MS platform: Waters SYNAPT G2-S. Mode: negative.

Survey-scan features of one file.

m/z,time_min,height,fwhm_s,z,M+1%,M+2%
890.0805,4.72,4.7e2,26,1,46,-
618.0193,4.72,3.1e2,13,-,-,-
136.8629,4.72,1.8e2,21,-,-,-
160.8913,4.72,1.7e2,12,-,-,-
154.9475,4.74,3.7e2,19,-,-,-
830.1152,4.74,3.6e2,13,-,-,-
868.0991,4.74,3.1e2,30,-,-,-
703.1801,4.79,5.6e2,5,-,-,-
490.0133,4.79,3.7e2,22,-,-,-
172.0975,4.79,2.0e2,12,-,-,-
452.9214,4.80,3.1e2,9,-,-,-
370.0679,4.80,1.9e2,5,-,-,-
355.1965,4.80,1.7e2,5,-,-,-
796.0868,4.80,1.6e2,9,-,-,-
517.0815,4.81,6.7e2,9,-,-,-
372.0746,4.81,4.5e2,7,-,-,-
1013.1863,4.81,4.3e2,7,-,-,-
685.1429,4.81,4.1e2,3,-,-,-
320.8863,4.81,4.0e2,7,-,-,-
529.0532,4.81,3.5e2,7,-,-,-
322.9114,4.81,3.5e2,8,-,-,-
96.9698,4.81,2.9e2,7,-,-,-
1057.1476,4.81,2.7e2,10,-,-,-
478.0807,4.81,2.6e2,12,-,-,-
282.1102,4.81,2.5e2,9,-,-,-
460.8386,4.81,2.2e2,11,-,-,-
725.1610,4.81,2.0e2,6,-,-,-
292.9852,4.81,1.4e2,5,-,-,-
330.8789,4.81,6.4e2,28,-,-,-
792.4012,4.81,5.8e2,1,2,54,-
864.0873,4.81,3.9e2,10,-,-,-
476.8093,4.81,3.2e2,5,-,-,-
859.4354,4.81,3.0e2,7,-,-,-
545.0643,4.81,2.7e2,4,-,-,-
336.8575,4.81,2.6e2,11,-,-,-
558.2285,4.81,2.5e2,10,-,-,-
1032.0636,4.81,1.5e2,6,-,-,-
148.9001,4.83,5.8e2,3,-,-,-
455.1336,4.83,3.7e2,3,-,-,-
259.0133,4.83,2.5e2,3,-,-,-
